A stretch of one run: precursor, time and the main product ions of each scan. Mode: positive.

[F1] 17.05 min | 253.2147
mzs: [95.0848, 97.1004, 109.1006, 123.1163, 137.1319, 151.1474, 197.1528, 207.2095, 235.2043, 253.2149]
intensities: [33, 12, 38, 31, 22, 20, 12, 13, 16, 100]

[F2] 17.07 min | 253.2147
mzs: [109.1492, 111.1023, 125.1585, 137.1223, 151.1275, 179.1230, 197.2023, 207.1871, 217.1589, 235.1999]
intensities: [9, 10, 9, 13, 23, 12, 12, 31, 13, 100]

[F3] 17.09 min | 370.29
mzs: [227.1189, 310.3642, 314.2821, 315.1690, 325.3241, 334.3778, 353.2882]
intensities: [76, 5, 5, 5, 3, 7, 100]

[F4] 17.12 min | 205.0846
mzs: [109.1474, 121.0976, 135.1168, 145.1533, 149.0268, 161.1017, 163.1971, 177.2077, 187.1515]
intensities: [7, 12, 30, 4, 100, 3, 18, 14, 17]

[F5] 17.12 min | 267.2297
mzs: [95.0848, 109.1005, 113.0590, 123.1162, 137.1319, 151.1474, 179.1424, 183.1371, 249.2202, 267.2305]
intensities: [20, 20, 15, 24, 32, 22, 16, 31, 41, 100]

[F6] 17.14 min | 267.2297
mzs: [109.0810, 123.0958, 137.1175, 151.1534, 165.1308, 183.1548, 211.1606, 221.2094, 231.1922, 249.2143]
intensities: [6, 12, 11, 8, 14, 16, 8, 16, 16, 100]

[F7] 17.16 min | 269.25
mzs: [95.1173, 109.1463, 123.1123, 127.1254, 149.1212, 177.2195, 227.2322, 233.2159, 237.2151, 251.2447]
intensities: [6, 13, 15, 6, 7, 7, 5, 65, 9, 100]

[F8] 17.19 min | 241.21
mzs: [139.1346, 143.1664, 157.2053, 171.1529, 185.2193, 195.1689, 199.2082, 205.2180, 209.2588, 223.1880]
intensities: [5, 5, 11, 11, 9, 3, 3, 27, 4, 100]

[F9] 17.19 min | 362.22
mzs: [95.0849, 97.0642, 99.0435, 109.1004, 123.0797, 123.1162, 137.0951, 149.0592, 150.0623, 344.2818]
intensities: [51, 85, 69, 82, 64, 89, 49, 100, 66, 92]

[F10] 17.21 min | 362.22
mzs: [149.1208, 299.2584, 307.1259, 308.2917, 317.2933, 320.2626, 326.2991, 327.2620, 344.3056, 345.1858]
intensities: [11, 11, 25, 20, 13, 11, 15, 9, 100, 53]

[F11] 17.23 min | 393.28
mzs: [271.1764, 335.3439, 337.1037, 347.2397, 357.3121, 375.3213, 376.2894, 376.9237]
intensities: [4, 3, 10, 5, 4, 58, 100, 5]

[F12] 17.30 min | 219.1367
mzs: [135.0798, 140.9998, 149.0592, 149.0956, 149.1318, 163.1475, 173.0953, 191.1058, 201.1265, 219.1371]
intensities: [6, 3, 7, 3, 2, 2, 5, 5, 6, 100]

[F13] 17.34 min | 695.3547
mzs: [283.2293, 563.4312, 633.5482, 635.4563, 637.4628, 649.4503, 665.3150, 677.4758, 678.5654, 686.7891]
intensities: [8, 8, 11, 15, 17, 8, 9, 55, 56, 100]

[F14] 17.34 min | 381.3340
mzs: [95.0848, 109.1006, 123.1162, 137.1319, 149.1318, 151.1474, 163.1474, 191.1786, 345.3137, 363.3239]
intensities: [18, 48, 28, 14, 13, 27, 16, 17, 21, 100]

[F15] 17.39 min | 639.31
mzs: [369.1808, 394.0877, 395.0897, 433.1521, 526.1813, 527.1843, 582.2430, 583.2462, 611.3229, 639.3104]
intensities: [26, 8, 6, 6, 13, 30, 20, 100, 22, 24]

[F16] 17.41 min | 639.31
mzs: [369.2259, 527.3596, 582.3359, 583.2808, 611.3595, 622.4299]
intensities: [5, 4, 20, 100, 37, 3]

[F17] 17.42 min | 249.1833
mzs: [109.1006, 135.0798, 149.0954, 151.0747, 165.0903, 175.1110, 179.1059, 193.1215, 231.1733, 249.1838]
intensities: [6, 12, 7, 15, 16, 11, 7, 5, 7, 100]

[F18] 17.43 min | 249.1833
mzs: [123.1229, 135.1393, 137.1052, 149.0825, 151.1613, 165.1820, 175.1309, 179.1590, 193.1199, 231.1833]
intensities: [21, 24, 10, 22, 30, 33, 30, 33, 22, 100]

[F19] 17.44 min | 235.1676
mzs: [97.1004, 109.1004, 137.0591, 151.0745, 161.0952, 165.0902, 179.1057, 193.1213, 217.1577, 235.1681]
intensities: [6, 6, 6, 16, 7, 21, 12, 6, 8, 100]

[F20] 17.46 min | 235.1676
mzs: [83.0990, 123.1078, 137.1164, 151.0811, 161.1263, 165.1068, 179.1136, 193.2007, 207.2201, 217.2462]
intensities: [17, 17, 25, 50, 13, 67, 38, 26, 21, 100]

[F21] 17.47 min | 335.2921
mzs: [184.1660, 198.2178, 212.2682, 226.1580, 266.3223, 280.1737, 301.2957, 318.3258, 319.2668]
intensities: [3, 3, 4, 3, 4, 4, 35, 13, 100]

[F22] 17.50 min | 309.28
mzs: [109.0844, 123.0760, 165.1463, 251.2581, 253.1686, 263.2058, 273.2692, 277.2230, 291.2579, 292.2175]
intensities: [14, 11, 10, 42, 15, 7, 30, 13, 100, 7]

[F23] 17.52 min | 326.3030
mzs: [284.2937, 298.3091, 326.3042]
intensities: [18, 77, 100]

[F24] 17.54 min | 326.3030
mzs: [183.0580, 270.2274, 284.2970, 290.2844, 291.2565, 298.2765, 308.3071, 309.2634, 326.3067]
intensities: [26, 3, 14, 4, 7, 100, 31, 35, 56]

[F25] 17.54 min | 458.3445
mzs: [121.0641, 133.0853, 147.0799, 165.0903, 177.1113, 209.1163, 227.1267, 247.2048, 291.2304, 315.1786]
intensities: [78, 88, 12, 88, 16, 44, 11, 34, 48, 100]

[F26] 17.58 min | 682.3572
mzs: [255.2196, 637.3723, 665.4462, 673.7845]
intensities: [10, 100, 65, 4]

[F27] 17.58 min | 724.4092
mzs: [109.0997, 123.0789, 133.0850, 171.1372, 184.0726, 193.9869, 247.0841, 255.2306, 535.7622, 717.9902]
intensities: [5, 5, 16, 36, 11, 4, 4, 100, 4, 4]

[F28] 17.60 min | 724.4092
mzs: [255.1885, 256.2945, 605.3140, 672.4990, 689.2267, 694.4709, 706.5569, 707.4318, 715.7988, 716.5712]
intensities: [100, 16, 12, 12, 25, 14, 24, 36, 59, 13]

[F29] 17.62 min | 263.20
mzs: [123.0741, 135.1151, 149.1105, 151.1910, 163.1373, 165.1419, 175.1074, 179.1374, 189.1491, 245.2112]
intensities: [14, 15, 18, 12, 12, 10, 27, 14, 11, 100]

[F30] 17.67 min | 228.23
mzs: [109.1285, 133.1350, 134.1622, 170.1679, 192.2315, 193.1381, 200.2198, 210.1607, 211.2169]
intensities: [3, 5, 3, 3, 9, 77, 4, 31, 100]

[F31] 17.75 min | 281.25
mzs: [137.1220, 151.1012, 179.1576, 197.1800, 207.1501, 221.1560, 235.2517, 245.2280, 263.2201, 264.2079]
intensities: [9, 11, 11, 9, 28, 12, 36, 24, 100, 21]

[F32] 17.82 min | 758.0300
mzs: [255.2821, 281.2681, 340.0092, 503.1626, 645.4443, 646.5189, 722.4807, 739.4822, 740.5715, 741.5040]
intensities: [14, 17, 44, 14, 16, 34, 30, 18, 100, 22]

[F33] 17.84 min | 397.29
mzs: [271.1320, 275.2317, 291.2508, 309.3319, 337.2915, 351.3227, 355.2277, 361.3922, 379.2961]
intensities: [100, 5, 4, 3, 3, 9, 15, 5, 33]

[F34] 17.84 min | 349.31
mzs: [95.0847, 97.0641, 109.1005, 111.1161, 123.1161, 125.0953, 137.1318, 149.1318, 151.1473, 349.3078]
intensities: [8, 8, 22, 10, 16, 7, 10, 7, 13, 100]

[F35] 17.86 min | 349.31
mzs: [109.1061, 123.1490, 125.1055, 137.1667, 149.1490, 151.1489, 191.1286, 291.2169, 293.2627, 331.3032]
intensities: [16, 17, 8, 9, 12, 16, 16, 17, 9, 100]

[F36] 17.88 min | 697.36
mzs: [323.3920, 340.1015, 565.4838, 591.1747, 592.4385, 637.3578, 639.3521, 679.5277, 680.4271, 688.7780]
intensities: [17, 9, 12, 52, 13, 26, 100, 24, 33, 11]

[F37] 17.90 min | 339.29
mzs: [195.1236, 265.3190, 279.1562, 283.1428, 293.2941, 303.3353, 321.3304, 322.3134]
intensities: [3, 4, 5, 21, 23, 8, 100, 6]

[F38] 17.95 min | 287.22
mzs: [135.0325, 149.1379, 163.1487, 175.0631, 189.1191, 203.1713, 217.1813, 231.1674, 245.2005, 269.2124]
intensities: [20, 17, 14, 14, 24, 38, 25, 37, 19, 100]

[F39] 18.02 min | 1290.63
mzs: [383.3249, 654.3745, 689.2704, 816.6990, 872.6630, 1215.0835, 1233.6237, 1244.3905, 1255.5275, 1260.6543]
intensities: [41, 100, 46, 67, 50, 43, 46, 41, 53, 44]

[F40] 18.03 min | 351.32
mzs: [95.1024, 123.0942, 151.0922, 191.1605, 229.2359, 295.2253, 305.2493, 315.2790, 333.3055, 334.3249]
intensities: [4, 7, 17, 11, 4, 5, 5, 15, 100, 6]

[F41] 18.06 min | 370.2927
mzs: [227.1213, 352.3431, 353.2852]
intensities: [92, 19, 100]

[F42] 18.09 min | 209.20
mzs: [123.1518, 135.1064, 149.0406, 151.1696, 153.1732, 163.1586, 166.9654, 181.1586, 182.1891, 191.1061]
intensities: [5, 8, 53, 5, 11, 6, 41, 7, 17, 100]

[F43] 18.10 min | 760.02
mzs: [184.0407, 227.2653, 309.3537, 547.4966, 675.2902, 730.0834, 742.7550, 743.6175, 751.2633, 752.0567]
intensities: [15, 15, 36, 16, 15, 73, 39, 100, 35, 69]

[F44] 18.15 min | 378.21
mzs: [113.0592, 200.9575, 228.8952, 268.1598, 305.1736, 350.3394, 360.2872]
intensities: [59, 29, 29, 40, 39, 75, 100]

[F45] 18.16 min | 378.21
mzs: [113.0867, 123.1421, 248.2452, 318.2562, 320.2586, 333.3175, 343.3134, 350.3227, 360.3209, 361.3336]
intensities: [13, 13, 15, 11, 13, 12, 11, 12, 100, 85]

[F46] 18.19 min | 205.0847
mzs: [121.0810, 135.1280, 147.0786, 149.0627, 177.1686, 187.1623]
intensities: [9, 34, 4, 100, 8, 11]

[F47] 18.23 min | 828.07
mzs: [255.2208, 339.9939, 453.9708, 635.4811, 759.4304, 810.8815, 811.6465, 819.2671]
intensities: [4, 36, 100, 5, 5, 66, 11, 10]

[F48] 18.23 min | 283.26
mzs: [95.0848, 97.1004, 109.1005, 121.1004, 123.1163, 137.1319, 149.1316, 247.2411, 265.2516, 283.2617]
intensities: [14, 6, 14, 6, 11, 6, 6, 7, 7, 100]

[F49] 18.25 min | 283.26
mzs: [95.1138, 109.1315, 123.1195, 137.1519, 149.1320, 163.1353, 165.1521, 227.1901, 247.2606, 265.2537]
intensities: [7, 8, 9, 10, 6, 8, 7, 6, 45, 100]

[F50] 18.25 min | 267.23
mzs: [95.0848, 109.1005, 113.0590, 123.1162, 137.1319, 151.1474, 179.1423, 183.1372, 249.2202, 267.2305]
intensities: [28, 37, 30, 35, 46, 26, 19, 39, 46, 100]

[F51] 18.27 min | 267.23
mzs: [123.1411, 137.1364, 151.1761, 155.1786, 165.1748, 179.1667, 183.1745, 221.2525, 231.2297, 249.2400]
intensities: [11, 11, 11, 6, 15, 7, 18, 19, 19, 100]

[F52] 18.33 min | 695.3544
mzs: [227.2236, 283.3111, 595.7343, 608.5892, 637.4996, 639.4452, 665.2461, 677.7640, 678.5685, 686.6298]
intensities: [5, 12, 3, 3, 7, 4, 4, 38, 16, 100]

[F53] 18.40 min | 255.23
mzs: [153.1960, 157.1205, 171.1473, 185.1641, 195.1495, 199.2016, 209.2428, 213.2123, 219.2531, 237.2525]
intensities: [6, 7, 12, 12, 40, 16, 5, 4, 23, 100]

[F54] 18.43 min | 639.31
mzs: [369.1811, 393.0847, 394.0880, 395.0901, 526.1818, 527.1841, 582.2434, 583.2463, 611.3235, 639.3112]
intensities: [12, 5, 8, 7, 14, 31, 21, 100, 10, 20]

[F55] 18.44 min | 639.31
mzs: [527.2495, 582.5208, 583.3072, 611.3679]
intensities: [4, 30, 100, 19]

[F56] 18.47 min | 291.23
mzs: [95.0848, 109.1005, 121.1005, 123.1162, 147.1161, 195.1372, 245.2253, 255.2095, 273.2201, 291.2302]
intensities: [4, 7, 3, 4, 7, 5, 10, 8, 36, 100]

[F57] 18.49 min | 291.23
mzs: [109.0748, 123.1158, 147.1328, 151.1648, 235.1580, 245.2108, 255.2476, 273.2096]
intensities: [4, 3, 9, 6, 5, 13, 15, 100]

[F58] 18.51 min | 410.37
mzs: [129.9538, 210.1219, 288.1378, 350.3287, 352.3461, 365.3631, 369.2410, 374.3412, 392.3240, 393.2808]
intensities: [25, 8, 9, 11, 38, 16, 14, 7, 100, 46]

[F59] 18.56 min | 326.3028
mzs: [284.2935, 298.3088, 326.3038]
intensities: [11, 91, 100]

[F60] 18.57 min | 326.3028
mzs: [183.0775, 284.2907, 290.2949, 291.3026, 298.3239, 308.3007, 309.3055]
intensities: [16, 8, 3, 6, 100, 22, 26]

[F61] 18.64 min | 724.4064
mzs: [364.2123, 539.5403, 661.4737, 679.5172, 689.6400, 695.1142, 705.6879, 706.5639, 707.6420, 715.8147]
intensities: [17, 23, 24, 18, 23, 22, 16, 51, 100, 20]

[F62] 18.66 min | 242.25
mzs: [165.1096, 186.1458, 189.2205, 196.2318, 200.1728, 206.2188, 207.1825, 214.2586, 224.1714, 225.2110]
intensities: [9, 58, 40, 14, 19, 18, 91, 23, 100, 97]

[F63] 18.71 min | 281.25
mzs: [151.1409, 179.1541, 197.1512, 207.1749, 225.2093, 235.2824, 245.2363, 246.2319, 263.2523, 264.3015]
intensities: [13, 10, 14, 25, 11, 38, 23, 14, 100, 24]

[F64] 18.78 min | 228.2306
mzs: [170.0716, 175.1795, 192.2279, 193.1544, 210.1960, 211.1276]
intensities: [4, 44, 11, 84, 19, 100]

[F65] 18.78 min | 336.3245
mzs: [95.0848, 97.1004, 109.1005, 111.1161, 123.1162, 135.1160, 149.1317, 301.2874, 319.2978, 336.3226]
intensities: [19, 13, 18, 9, 14, 9, 10, 53, 90, 100]

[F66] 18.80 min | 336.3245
mzs: [212.2138, 226.1928, 238.2739, 252.1985, 254.3168, 266.2938, 280.2569, 301.3016, 318.3354, 319.3343]
intensities: [4, 5, 3, 4, 4, 3, 4, 38, 12, 100]

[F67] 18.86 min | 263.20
mzs: [123.1162, 135.0798, 149.0954, 151.0746, 161.0953, 165.0903, 175.1109, 179.1057, 245.2252, 263.1993]
intensities: [5, 9, 5, 10, 5, 6, 11, 5, 4, 100]

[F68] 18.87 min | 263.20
mzs: [123.1669, 135.1522, 149.1426, 161.1495, 163.1659, 175.2210, 179.1869, 189.1496, 207.1785, 245.2449]
intensities: [15, 22, 23, 13, 14, 38, 18, 14, 12, 100]

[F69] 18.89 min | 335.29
mzs: [95.0716, 109.0701, 123.1356, 151.1561, 221.1975, 233.1855, 279.2031, 299.2328, 317.2476, 318.2977]
intensities: [8, 7, 8, 6, 6, 8, 6, 12, 100, 7]

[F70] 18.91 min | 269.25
mzs: [111.1336, 123.1176, 127.1273, 137.1739, 177.2154, 185.1606, 195.1418, 211.1777, 233.2396, 251.1903]
intensities: [8, 10, 9, 7, 7, 5, 5, 6, 65, 100]

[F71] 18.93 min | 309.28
mzs: [109.1139, 123.1037, 151.1868, 165.1437, 251.2321, 253.1251, 273.2697, 277.2760, 291.2741, 292.3008]
intensities: [14, 10, 12, 13, 47, 13, 25, 11, 100, 8]

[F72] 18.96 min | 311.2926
mzs: [95.1129, 109.1031, 123.1058, 137.1305, 151.1353, 165.1803, 191.1763, 233.2216, 275.2630, 293.2527]
intensities: [22, 48, 35, 26, 100, 45, 28, 22, 85, 59]

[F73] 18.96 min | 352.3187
mzs: [95.0848, 109.1005, 121.1005, 123.1162, 137.1319, 142.1584, 307.2980, 317.2827, 335.2928, 352.3204]
intensities: [28, 25, 7, 19, 11, 10, 7, 21, 100, 20]

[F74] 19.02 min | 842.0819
mzs: [255.2007, 339.9823, 468.0134, 486.1104, 657.5770, 784.3103, 823.6252, 824.9460, 825.6611]
intensities: [3, 43, 100, 10, 10, 3, 5, 72, 9]

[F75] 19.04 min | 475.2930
mzs: [251.0457, 289.0609, 307.0716, 307.1080, 345.1235, 363.1366, 401.1857, 419.1962]
intensities: [4, 19, 25, 24, 72, 93, 75, 100]

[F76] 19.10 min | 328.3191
mzs: [251.1967, 253.0598, 267.2573, 268.2625, 272.1786, 300.3430, 310.2961, 311.3484]
intensities: [3, 4, 20, 4, 4, 7, 100, 20]

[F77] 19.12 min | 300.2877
mzs: [95.0848, 109.1003, 123.1161, 140.1427, 239.2356, 263.7323, 282.2780, 282.3141, 283.2618, 300.2902]
intensities: [10, 9, 6, 17, 11, 8, 38, 16, 79, 100]

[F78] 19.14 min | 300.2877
mzs: [140.1298, 217.1950, 263.8807, 282.3156, 283.2931]
intensities: [5, 3, 5, 69, 100]

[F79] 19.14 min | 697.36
mzs: [123.1169, 133.0854, 199.1327, 255.2291, 340.0033, 369.1802, 433.1623, 591.2679, 611.3262, 639.3149]
intensities: [6, 6, 9, 6, 13, 6, 8, 100, 11, 40]

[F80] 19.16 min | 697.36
mzs: [323.3066, 591.3018, 592.3568, 610.5732, 637.4764, 638.4388, 639.3893, 679.6101, 680.4628, 688.8090]
intensities: [27, 72, 18, 10, 12, 8, 100, 13, 38, 15]

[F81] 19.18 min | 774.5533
mzs: [255.2148, 387.2169, 756.8969, 757.5750]
intensities: [39, 4, 13, 100]

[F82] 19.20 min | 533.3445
mzs: [255.2511, 392.4007, 421.3187, 473.4341, 475.5582, 498.5572, 515.3960, 516.3775, 524.3406, 525.0230]
intensities: [33, 35, 33, 13, 24, 13, 100, 48, 27, 37]

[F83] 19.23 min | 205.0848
mzs: [109.1207, 135.0161, 149.0017, 163.1461, 177.2043, 187.2055]
intensities: [8, 19, 100, 11, 4, 6]

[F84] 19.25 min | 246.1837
mzs: [135.1233, 148.1650, 149.0319, 151.1268, 161.1204, 176.1292, 183.2050, 211.1934, 228.1490, 229.1396]
intensities: [26, 15, 15, 16, 19, 19, 19, 16, 50, 100]

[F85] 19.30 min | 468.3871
mzs: [413.0400, 450.3808, 451.3703]
intensities: [40, 8, 100]

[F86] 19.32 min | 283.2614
mzs: [111.1085, 123.1014, 135.1130, 137.1150, 151.1427, 163.1476, 177.1086, 227.0628, 247.2241, 265.1994]
intensities: [6, 14, 7, 10, 8, 8, 7, 6, 48, 100]

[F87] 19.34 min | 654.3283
mzs: [91.9078, 269.1536, 290.7969, 315.9834, 393.0832, 468.1029, 525.1743, 581.2396, 629.4641, 637.3036]
intensities: [6, 7, 6, 6, 10, 6, 20, 100, 7, 38]

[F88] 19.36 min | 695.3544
mzs: [227.2200, 283.2891, 309.3265, 310.3852, 637.3885, 665.2144, 677.3704, 678.3602, 686.6260]
intensities: [4, 4, 5, 4, 6, 4, 11, 37, 100]

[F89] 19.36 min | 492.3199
mzs: [97.0637, 99.0433, 101.0589, 111.0791, 115.0750, 281.2453, 289.9811, 433.2678, 443.8237, 464.9791]
intensities: [35, 37, 38, 19, 25, 100, 18, 30, 18, 17]

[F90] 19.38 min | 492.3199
mzs: [457.3702, 474.3274, 475.3221, 483.4638]
intensities: [3, 16, 100, 4]

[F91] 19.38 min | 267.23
mzs: [95.0849, 109.1006, 113.0591, 123.1163, 137.1319, 151.1475, 179.1423, 183.1373, 249.2203, 267.2307]
intensities: [33, 37, 21, 35, 51, 27, 21, 39, 45, 100]

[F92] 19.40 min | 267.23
mzs: [123.1000, 137.1543, 151.1231, 165.1240, 179.1439, 183.1310, 197.1321, 221.2765, 231.1695, 249.1881]
intensities: [12, 11, 12, 12, 6, 21, 7, 18, 14, 100]

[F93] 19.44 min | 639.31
mzs: [369.1808, 393.0843, 394.0876, 395.0895, 526.1813, 527.1840, 582.2428, 583.2459, 611.3229, 639.3109]
intensities: [15, 4, 8, 6, 14, 30, 22, 100, 11, 21]

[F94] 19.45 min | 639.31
mzs: [582.5215, 583.3105, 611.3862]
intensities: [27, 100, 22]

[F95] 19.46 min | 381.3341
mzs: [95.0847, 109.1004, 123.1161, 137.1317, 149.0590, 151.1473, 163.1473, 191.1785, 345.3133, 363.3237]
intensities: [15, 48, 31, 14, 20, 30, 13, 18, 21, 100]

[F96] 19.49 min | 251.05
mzs: [109.0949, 111.1454, 123.1303, 125.0964, 137.1614, 149.1116, 153.1415, 167.1362, 177.1335, 233.2240]
intensities: [8, 6, 13, 8, 9, 13, 8, 18, 6, 100]

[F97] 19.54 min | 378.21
mzs: [99.0353, 113.0832, 123.0808, 141.0781, 195.0902, 266.2126, 333.4124, 350.3260, 360.3264, 361.3232]
intensities: [11, 18, 10, 11, 12, 12, 17, 10, 100, 47]

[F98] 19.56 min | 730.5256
mzs: [255.2394, 309.3129, 475.4023, 672.4747, 712.6740, 713.5561, 721.9271]
intensities: [37, 5, 4, 4, 10, 100, 4]

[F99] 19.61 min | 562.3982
mzs: [283.3230, 433.4100, 495.7380, 499.4157, 532.2872, 543.8067, 544.5211, 545.4440, 553.7739, 554.3857]
intensities: [21, 8, 10, 7, 9, 7, 20, 21, 100, 25]

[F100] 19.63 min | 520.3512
mzs: [251.0456, 307.1080, 363.1701, 419.2325]
intensities: [5, 35, 100, 14]

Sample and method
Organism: Homo sapiens
Acquired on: LTQ Orbitrap Velos
Study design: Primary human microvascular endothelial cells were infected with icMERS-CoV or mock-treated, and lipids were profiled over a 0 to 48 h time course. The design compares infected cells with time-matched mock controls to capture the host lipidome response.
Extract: MPLEx chloroform phase (lipids)
Material: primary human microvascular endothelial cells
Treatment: icMERS-CoV infection
Time: 12 h
Method: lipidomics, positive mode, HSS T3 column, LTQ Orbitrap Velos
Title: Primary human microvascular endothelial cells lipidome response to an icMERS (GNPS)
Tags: omics, lipidomics, MERS-CoV
